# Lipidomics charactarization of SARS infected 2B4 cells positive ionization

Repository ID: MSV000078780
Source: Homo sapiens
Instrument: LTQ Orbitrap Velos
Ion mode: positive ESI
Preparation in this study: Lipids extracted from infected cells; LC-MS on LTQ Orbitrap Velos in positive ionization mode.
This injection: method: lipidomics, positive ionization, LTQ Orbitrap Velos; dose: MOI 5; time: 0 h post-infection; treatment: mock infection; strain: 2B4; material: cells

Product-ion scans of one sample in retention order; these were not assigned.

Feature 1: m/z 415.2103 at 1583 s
Mz = { 397.296,396.370,359.259,331.211,313.233,299.225,295.085,279.091,277.095,247.014,133.010,126.996,119.055,91.066 };
int = { 10,4,12,5,4,13,26,4,7,3,5,8,100,3 };

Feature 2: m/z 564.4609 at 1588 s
Mz = { 547.465,546.495,382.251,321.201,288.277,270.283,265.233 };
int = { 2,47,2,22,1,100,1 };

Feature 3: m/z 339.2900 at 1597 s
Mz = { 339.292,324.204,283.168,149.132,135.117,123.117,121.101,111.117,109.101,107.086,97.101,97.065,95.086,93.070 };
int = { 100,16,29,20,37,14,43,15,31,18,39,8,52,15 };

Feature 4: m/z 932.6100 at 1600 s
Mz = { 915.748,914.626,904.877,903.599,896.831,876.583,785.509,747.440,736.724,691.420,672.627,627.656,288.023,287.020 };
int = { 26,100,12,16,20,12,15,21,13,11,17,43,22,75 };

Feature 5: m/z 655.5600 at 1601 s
Mz = { 637.469,599.168,370.251,369.242,342.258,341.249,267.200,213.052,201.080,199.050,185.043,171.040,159.040,145.026 };
int = { 36,63,100,72,93,75,30,32,35,30,34,32,35,30 };

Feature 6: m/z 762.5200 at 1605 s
Mz = { 705.117,577.518,265.253,186.078,185.077,184.073,125.000,123.117,109.101,97.101,95.085 };
int = { 1,11,2,7,16,100,2,1,2,1,2 };

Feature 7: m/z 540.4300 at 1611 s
Mz = { 522.408,521.439,484.363,413.308,358.222,357.246,316.285,296.193,295.190,288.289,271.282,270.279,195.138,104.107 };
int = { 16,33,6,5,8,7,5,8,6,12,29,100,7,8 };

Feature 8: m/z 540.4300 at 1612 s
Mz = { 523.427,522.459,521.490,484.391,358.229,344.274,316.283,296.194,289.286,288.270,281.168,272.248,271.265,270.275 };
int = { 19,100,77,21,10,8,8,6,6,15,5,6,32,89 };

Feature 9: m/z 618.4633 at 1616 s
Mz = { 602.332,601.341,600.401,583.506,562.488,531.380,529.266,489.296,476.358,343.263,342.317,341.318,279.159,265.250 };
int = { 1,100,22,3,1,7,5,1,2,2,2,2,3,2 };

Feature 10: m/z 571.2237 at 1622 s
Mz = { 562.900,554.244,553.603,552.589,535.411,525.457,515.325,514.457,339.971,312.311,311.246,298.356,270.233,197.133 };
int = { 23,100,54,18,4,4,30,9,14,4,13,5,5,20 };

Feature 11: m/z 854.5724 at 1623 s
Mz = { 837.663,836.643,835.653,818.710,796.614,795.670,794.516,669.713,655.619,628.625,627.680,544.359,259.141,184.015 };
int = { 65,94,14,23,12,9,31,18,100,18,9,66,10,40 };

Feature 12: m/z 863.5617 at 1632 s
Mz = { 846.580,845.652,834.650,827.738,819.752,678.588,677.671,652.478,649.492,603.546,579.257,511.482,510.422,184.134 };
int = { 5,75,9,9,10,100,7,56,10,29,4,23,20,5 };

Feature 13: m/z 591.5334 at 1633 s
Mz = { 591.540,574.403,573.448,535.301,517.492,341.296,321.254,279.293,267.224,265.243,253.195,251.184,247.210,239.159 };
int = { 100,13,9,9,9,3,9,9,5,36,16,10,7,3 };

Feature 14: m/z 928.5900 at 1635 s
Mz = { 920.347,911.805,910.703,893.688,892.691,884.743,882.806,872.716,837.430,787.649,668.610,667.627,653.335,298.989 };
int = { 10,11,100,13,15,6,9,8,7,6,33,8,7,7 };

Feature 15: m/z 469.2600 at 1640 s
Mz = { 452.385,451.344,433.913,433.283,413.235,412.358,399.779,399.155,383.224,363.195,316.284,298.352 };
int = { 2,5,4,100,4,1,2,42,2,1,2,1 };

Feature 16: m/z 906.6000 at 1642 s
Mz = { 889.972,889.333,888.593,847.780,843.249,819.676,770.301,664.609,651.874,650.458,646.583,628.597,577.519,335.356 };
int = { 18,32,100,16,25,25,17,20,20,27,48,30,20,17 };

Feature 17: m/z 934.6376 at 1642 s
Mz = { 916.640,899.651,861.580,843.566,805.406,787.492,749.397,731.456,693.386,692.758,675.493,674.554,637.352,527.305 };
int = { 6,13,5,8,24,12,100,29,28,4,5,7,6,8 };

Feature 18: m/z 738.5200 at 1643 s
Mz = { 738.517,186.078,185.077,184.073,125.000 };
int = { 1,12,26,100,1 };

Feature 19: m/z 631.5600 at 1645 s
Mz = { 574.612,556.566,347.275,346.274,345.265,342.304,341.290,290.220,289.216,272.231,271.214,268.233,267.236,163.090 };
int = { 12,21,20,100,71,20,17,23,22,16,15,18,23,17 };

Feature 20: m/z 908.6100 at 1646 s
Mz = { 891.698,890.554,879.588,873.534,872.579,848.654,723.552,683.779,650.607,648.511,647.518,628.592,626.654,283.041 };
int = { 23,86,26,10,9,9,8,10,63,100,9,20,8,11 };

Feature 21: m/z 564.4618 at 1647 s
Mz = { 547.517,546.492,382.224,322.110,321.185,271.218,270.241,265.119 };
int = { 5,53,4,1,30,4,100,2 };

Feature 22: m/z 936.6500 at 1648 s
Mz = { 901.654,863.608,845.638,807.482,806.682,789.553,751.437,750.463,749.497,733.470,732.450,695.354,694.402,676.530 };
int = { 21,9,10,25,7,14,100,56,11,29,13,26,24,27 };

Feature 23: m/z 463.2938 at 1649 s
Mz = { 463.294,445.282,433.283,427.317,409.306,397.310,363.205,327.228 };
int = { 100,1,3,42,2,1,39,4 };

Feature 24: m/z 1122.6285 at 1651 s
Mz = { 1105.735,1104.722,1007.564,989.526,909.556,891.483,873.530,857.474,759.516,741.486,573.308,493.328,475.362,289.189 };
int = { 16,6,9,15,7,4,6,100,9,6,16,4,3,11 };

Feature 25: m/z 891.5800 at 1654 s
Mz = { 874.733,873.686,862.721,855.733,845.659,706.600,631.592,630.606,629.621,607.402,567.351,539.356,505.385,346.368 };
int = { 14,55,10,5,5,7,100,42,26,5,5,9,6,6 };

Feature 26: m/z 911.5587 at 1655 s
Mz = { 893.581,669.574,652.614,651.573,650.700,649.538,629.612,627.430,283.954,282.973,264.983 };
int = { 1,5,1,100,3,2,23,2,1,45,1 };

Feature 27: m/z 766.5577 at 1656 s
Mz = { 749.514,748.559,731.601,706.576,626.566,625.531,581.531,579.589,495.483,408.248,406.365,390.354,388.249,183.980 };
int = { 100,94,9,35,7,54,21,12,16,16,27,10,8,83 };

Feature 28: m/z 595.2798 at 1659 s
Mz = { 578.803,578.180,576.646,539.417,538.475,321.996,298.264,239.192,221.202,184.076 };
int = { 3,100,4,5,2,26,1,35,1,3 };

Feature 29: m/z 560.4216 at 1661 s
Mz = { 543.388,542.401,525.495,524.378,522.329,514.327,504.356,501.478,500.393,473.391,417.240,397.419,270.306,251.113 };
int = { 63,100,10,11,9,12,73,6,12,7,7,6,5,9 };

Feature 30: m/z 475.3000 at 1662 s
Mz = { 452.414,419.267,419.226,418.258,407.919,363.198,362.196,361.191,358.775,347.178,307.109,306.132,251.046,122.087 };
int = { 3,28,14,7,3,100,70,12,3,4,42,10,7,3 };

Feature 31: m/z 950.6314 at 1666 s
Mz = { 859.587,821.450,803.610,765.395,747.454,709.909,709.296,691.499,690.788,653.291,635.333,599.376,597.325,543.377 };
int = { 6,13,9,100,21,3,96,8,3,30,3,3,6,4 };

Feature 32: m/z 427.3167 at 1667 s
Mz = { 410.376,409.334,408.404,397.322,391.403,381.353,371.245,370.242,345.230,341.070,328.245,327.229,324.375,315.201 };
int = { 2,23,2,14,1,3,9,1,6,2,3,100,1,1 };

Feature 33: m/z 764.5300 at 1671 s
Mz = { 746.557,730.575,666.532,627.643,623.525,579.552,578.554,577.537,524.340,406.268,404.287,186.078,185.017,184.003 };
int = { 34,9,2,3,15,99,16,13,2,3,3,9,21,100 };

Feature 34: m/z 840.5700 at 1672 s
Mz = { 823.613,822.596,806.592,804.631,656.256,655.582,654.603,653.606,629.589,620.398,298.250,184.009 };
int = { 1,10,1,1,3,100,16,10,6,2,1,2 };

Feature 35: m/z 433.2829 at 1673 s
Mz = { 433.284,397.307,377.259,377.187,376.174,363.206,351.205,327.229,321.125,315.229,281.128,265.062,107.049,98.984 };
int = { 100,49,1,10,1,36,2,9,9,4,1,2,1,2 };

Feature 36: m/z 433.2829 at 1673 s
Mz = { 416.278,415.319,414.365,398.274,397.310,377.209,376.225,364.232,363.208,351.180,322.903,320.909,311.276 };
int = { 2,8,1,1,43,100,4,2,65,2,3,4,2 };

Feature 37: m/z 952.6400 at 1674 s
Mz = { 823.459,805.524,767.429,766.517,765.622,749.458,748.537,711.416,710.425,709.378,693.439,692.559,655.334,654.364 };
int = { 16,10,100,63,9,20,12,74,62,11,9,18,22,15 };

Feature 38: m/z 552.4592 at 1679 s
Mz = { 536.099,535.475,534.511,496.325,342.224,324.224,316.318,298.923,298.287,281.160,270.253,195.093 };
int = { 5,100,69,3,9,1,3,2,50,4,4,2 };

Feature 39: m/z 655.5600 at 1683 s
Mz = { 655.568,637.524,599.465,371.265,370.247,369.264,342.279,341.285,315.221,297.201,267.209,215.130,203.109,201.112 };
int = { 98,28,38,94,22,21,42,100,20,23,26,21,29,19 };

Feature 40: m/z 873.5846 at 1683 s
Mz = { 728.186,696.326,674.517,589.929,457.451,402.727,397.786,374.839,368.797,328.216,283.018,222.015,185.077,184.073 };
int = { 8,6,7,7,7,7,6,7,7,6,62,8,13,100 };

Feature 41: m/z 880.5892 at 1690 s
Mz = { 863.595,862.614,844.623,821.616,793.477,681.745,621.627,607.553,579.630,570.409,291.197,287.027,283.075,184.058 };
int = { 20,100,12,7,28,8,18,9,9,9,8,6,7,14 };

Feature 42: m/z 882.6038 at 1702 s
Mz = { 865.633,864.627,847.717,846.750,795.586,724.577,697.595,683.586,627.554,622.577,572.436,544.355,283.085,183.992 };
int = { 22,100,9,8,30,9,7,11,27,31,12,43,6,19 };

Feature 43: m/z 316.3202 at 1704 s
Mz = { 316.323,298.246,297.287,288.273,287.272,284.311,272.309,270.202,260.108,259.153,256.146,255.240,218.112,106.063 };
int = { 100,15,8,4,11,6,2,15,2,2,1,2,1,12 };

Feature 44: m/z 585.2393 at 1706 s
Mz = { 568.165,566.681,339.974,297.080,211.146 };
int = { 100,2,15,1,26 };

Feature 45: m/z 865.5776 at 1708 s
Mz = { 848.435,847.544,829.683,821.688,805.930,680.617,679.956,666.668,654.584,652.564,605.645,491.551,473.532,184.116 };
int = { 28,86,14,8,9,100,9,7,89,7,30,8,8,11 };

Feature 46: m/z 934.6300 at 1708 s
Mz = { 916.788,899.665,861.555,843.582,805.400,787.446,749.414,731.430,693.361,674.675,637.283,527.356,286.973,282.954 };
int = { 16,11,9,9,23,9,100,22,26,28,7,6,9,6 };

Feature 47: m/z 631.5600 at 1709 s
Mz = { 614.533,613.577,557.553,349.308,346.273,345.279,343.318,342.311,341.316,293.253,290.232,272.218,271.223,265.212 };
int = { 4,7,4,4,13,9,36,100,73,7,3,9,7,6 };

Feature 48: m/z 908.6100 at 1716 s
Mz = { 891.743,890.626,879.673,873.573,872.715,848.646,723.552,712.712,650.607,648.496,647.563,628.653,626.573,283.061 };
int = { 22,79,38,16,18,10,15,12,26,100,14,14,20,26 };

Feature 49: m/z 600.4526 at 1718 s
Mz = { 583.415,582.448,565.440,564.757,544.370,543.368,499.322,488.392,344.328,314.230,313.234,270.249,269.273,263.129 };
int = { 41,33,3,4,47,9,3,4,4,71,100,7,6,6 };

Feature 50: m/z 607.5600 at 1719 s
Mz = { 589.491,551.390,533.553,532.561,322.263,321.264,268.243,267.231,266.226,265.235,248.230,247.215,184.018,135.052 };
int = { 100,25,14,27,25,19,42,56,99,98,20,20,19,11 };

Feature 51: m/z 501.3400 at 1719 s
Mz = { 472.387,471.380,465.292,463.295,445.277,444.273,443.270,427.239,401.179,389.214,388.210,371.179,255.114,191.143 };
int = { 3,7,7,5,100,33,2,7,7,14,8,2,4,46 };

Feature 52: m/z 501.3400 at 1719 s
Mz = { 445.287,444.310,443.315,191.129 };
int = { 99,100,12,2 };

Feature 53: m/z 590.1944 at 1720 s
Mz = { 574.048,573.406,572.552,571.528,554.496,534.358,533.439,531.422,530.402,529.410,449.372,307.254,273.278,265.198 };
int = { 3,100,23,9,3,4,4,3,7,3,7,3,3,4 };

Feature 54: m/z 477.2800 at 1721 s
Mz = { 462.323,460.281,459.302,449.343,442.203,441.241,421.226,420.223,407.432,365.246,341.267,322.395,279.165,210.936 };
int = { 8,17,45,4,5,4,100,23,4,6,11,4,5,6 };

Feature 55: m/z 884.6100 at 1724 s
Mz = { 867.564,866.635,855.983,849.784,848.674,699.565,671.544,625.551,624.615,603.644,524.260,307.372,283.016,184.011 };
int = { 16,100,9,16,11,9,7,13,28,9,8,10,29,17 };

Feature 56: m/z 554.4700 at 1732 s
Mz = { 554.468,536.458,535.455,498.393,343.232,300.316,299.313,298.310,282.178,281.175,270.279,197.144,196.141,195.138 };
int = { 100,12,5,2,1,3,7,5,1,1,1,1,3,3 };

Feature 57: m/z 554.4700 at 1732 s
Mz = { 554.467,537.448,536.480,535.491,534.525,499.065,498.401,332.291,300.294,299.288,298.284,295.203,282.135,270.249 };
int = { 100,3,49,26,2,2,34,6,5,11,9,1,2,1 };

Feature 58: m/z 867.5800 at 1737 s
Mz = { 850.373,849.590,835.688,832.546,831.774,729.582,728.592,689.527,682.564,656.676,655.762,627.603,607.608,529.673 };
int = { 34,100,9,10,15,38,11,15,35,72,12,12,13,10 };

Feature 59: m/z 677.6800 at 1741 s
Mz = { 660.463,659.534,621.399,617.501,340.321,339.321,338.330,323.338,322.276,321.290,304.286,185.059,184.012 };
int = { 3,3,4,2,53,100,46,2,4,2,2,2,11 };

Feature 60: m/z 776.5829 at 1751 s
Mz = { 759.671,758.633,742.713,592.258,591.575,577.560,184.997,184.021 };
int = { 1,100,1,3,97,55,1,62 };

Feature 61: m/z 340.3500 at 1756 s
Mz = { 323.336,322.320,321.350,305.317,304.314,303.307,283.273,269.254,255.247,241.244,227.211,213.192,199.166,128.060 };
int = { 20,100,3,11,53,2,3,3,4,3,3,2,2,2 };

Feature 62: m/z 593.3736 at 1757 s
Mz = { 585.013,576.469,575.486,574.643,547.467,537.363,536.689,519.327,459.080,321.327,299.309,298.298,267.288,265.250 };
int = { 52,22,100,14,57,84,16,21,16,9,15,36,10,12 };

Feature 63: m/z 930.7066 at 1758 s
Mz = { 912.637,895.667,870.799,798.835,792.632,780.716,670.613,655.472,592.600,309.337,307.333,298.986,287.021,281.166 };
int = { 100,16,20,11,12,11,31,15,11,17,12,25,20,11 };

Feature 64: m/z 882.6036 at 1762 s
Mz = { 865.782,864.699,846.845,839.282,795.683,701.589,697.598,623.550,622.612,621.539,605.712,544.326,283.083,184.122 };
int = { 38,100,25,15,27,10,10,14,69,9,12,29,10,12 };

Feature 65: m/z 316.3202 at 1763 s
Mz = { 316.324,299.243,298.328,297.370,284.323,271.129,270.229,260.165,256.230,255.318,210.127,204.193,134.064,106.140 };
int = { 100,2,17,2,2,1,23,2,1,2,1,1,1,17 };

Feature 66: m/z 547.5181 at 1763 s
Mz = { 547.521,530.496,529.511,513.473,512.501,227.175,210.145,209.192 };
int = { 2,89,4,2,3,34,100,2 };

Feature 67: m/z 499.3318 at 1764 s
Mz = { 499.333,443.270,387.207,331.145 };
int = { 79,100,45,5 };

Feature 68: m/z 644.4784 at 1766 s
Mz = { 627.587,626.568,609.576,585.570,360.333,359.277,342.315,341.267,303.256,285.280,267.232,191.128,189.148,132.077 };
int = { 79,55,14,13,38,100,23,90,27,44,21,29,13,88 };

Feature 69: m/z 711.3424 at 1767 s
Mz = { 695.008,694.339,693.510,681.514,675.553,655.388,637.396,337.283,319.356,185.014,184.014 };
int = { 3,100,13,1,1,7,6,4,1,2,10 };

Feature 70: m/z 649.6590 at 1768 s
Mz = { 338.341,321.315,312.326,303.302,185.077,184.073,149.132,123.117,121.102,119.085,111.116,109.102,97.102,95.086 };
int = { 7,3,42,3,12,100,2,2,2,5,2,2,2,2 };

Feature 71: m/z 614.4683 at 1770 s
Mz = { 597.382,596.280,579.496,578.615,558.363,513.446,502.321,481.342,328.285,327.253,287.230,270.296,269.251,203.097 };
int = { 100,68,22,9,23,11,9,23,30,48,9,11,12,10 };

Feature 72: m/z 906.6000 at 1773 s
Mz = { 889.687,888.583,877.610,870.591,860.642,847.856,691.979,646.607,632.044,626.504,605.570,591.382,284.088,283.046 };
int = { 52,100,15,26,23,18,16,54,15,11,16,17,11,16 };

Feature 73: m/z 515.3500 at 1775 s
Mz = { 512.785,459.292,458.290,433.328,415.318,403.232,402.227,363.249,345.131,333.238,270.277,259.103,190.808,99.128 };
int = { 2,100,28,4,6,13,10,4,2,2,3,2,1,1 };

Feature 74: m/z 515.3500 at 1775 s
Mz = { 460.048,459.266,458.335,457.360 };
int = { 4,79,100,13 };

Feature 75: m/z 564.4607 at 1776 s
Mz = { 547.399,546.438,509.139,508.395,423.367,354.305,332.294,321.158,316.279,288.252,270.244,265.082,254.249,221.073 };
int = { 2,32,1,25,6,1,3,2,8,2,100,8,2,2 };

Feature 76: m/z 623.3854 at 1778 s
Mz = { 623.384,567.323,511.260,455.198,399.135,343.074,185.077,184.073 };
int = { 3,25,100,58,13,1,2,19 };

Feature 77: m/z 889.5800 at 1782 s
Mz = { 607.555,606.553,605.553,536.060,505.227,480.666,343.309,285.022,284.022,283.018,265.253,236.028,184.073,95.085 };
int = { 20,6,5,3,4,3,3,19,28,100,3,4,30,4 };

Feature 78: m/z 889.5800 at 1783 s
Mz = { 872.498,871.609,854.683,647.584,629.552,628.544,627.593,607.637,606.624,605.537,505.282,285.056,283.996,282.943 };
int = { 8,31,4,5,100,19,7,20,5,9,12,10,11,45 };

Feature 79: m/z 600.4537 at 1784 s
Mz = { 591.071,583.444,582.599,581.722,565.426,544.353,513.345,368.327,314.262,313.239,311.315,271.294,270.329,269.302 };
int = { 3,33,25,4,5,10,8,3,70,100,5,6,12,7 };

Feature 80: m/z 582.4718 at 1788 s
Mz = { 565.510,564.498,538.560,526.317,456.337,373.325,372.310,354.324,342.375,316.320,311.158,299.262,298.301,295.239 };
int = { 7,69,2,5,4,64,100,3,3,56,3,3,67,2 };

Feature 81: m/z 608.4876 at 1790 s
Mz = { 591.466,590.499,552.368,337.168,299.253,298.274,281.092,267.219,266.229,265.193,237.136 };
int = { 3,25,4,5,4,100,2,2,2,2,1 };

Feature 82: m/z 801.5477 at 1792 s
Mz = { 219.174,195.003,185.077,184.073,125.000,104.107 };
int = { 17,4,11,100,2,1 };

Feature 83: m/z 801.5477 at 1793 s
Mz = { 784.566,783.711,782.640,765.609,728.372,621.462,620.457,616.507,581.411,580.420,560.260,219.132,203.080,184.018 };
int = { 27,23,11,3,8,6,10,4,5,7,3,100,6,19 };

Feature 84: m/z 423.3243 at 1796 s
Mz = { 408.312,407.252,406.324,405.364,404.462,395.291,367.272,365.388,357.310,353.246,349.347,339.241,313.278,311.152 };
int = { 53,4,6,46,4,11,100,3,4,5,3,5,3,6 };

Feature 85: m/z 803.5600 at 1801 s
Mz = { 786.536,785.641,784.684,730.202,649.539,618.561,604.561,603.557,385.278,339.260,221.127,220.092,219.093,183.991 };
int = { 26,58,6,10,6,27,100,12,4,7,10,38,48,22 };

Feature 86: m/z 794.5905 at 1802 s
Mz = { 794.579,777.538,776.534,653.547,609.542,607.524,549.531,523.469,521.519,436.311,418.338,408.240,390.271,183.984 };
int = { 14,20,88,46,48,26,20,47,17,34,15,37,18,100 };

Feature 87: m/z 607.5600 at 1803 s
Mz = { 590.506,589.462,552.393,551.343,342.286,337.184,322.256,298.285,268.246,267.217,266.215,265.238,248.202,237.059 };
int = { 26,4,2,10,3,5,2,100,3,4,5,5,2,2 };

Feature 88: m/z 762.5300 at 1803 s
Mz = { 745.270,744.600,621.520,605.715,577.550,563.589,185.004,183.991 };
int = { 2,46,2,1,100,3,2,17 };

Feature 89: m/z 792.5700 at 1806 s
Mz = { 774.576,758.650,651.558,608.395,607.557,606.560,605.568,593.573,521.436,408.232,406.220,390.317,183.982 };
int = { 8,2,3,2,100,18,13,2,1,3,2,1,5 };

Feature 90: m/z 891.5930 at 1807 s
Mz = { 876.816,873.714,862.804,855.590,790.563,706.607,705.583,631.572,629.708,609.621,582.469,539.437,507.285,505.292 };
int = { 6,49,16,8,6,100,12,43,6,7,6,18,9,8 };

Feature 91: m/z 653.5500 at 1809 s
Mz = { 653.546,636.424,635.353,598.976,598.296,597.322,542.227,541.243,369.258,367.338,342.262,341.248,199.100,185.030 };
int = { 5,1,3,2,23,100,3,10,4,2,1,7,1,1 };
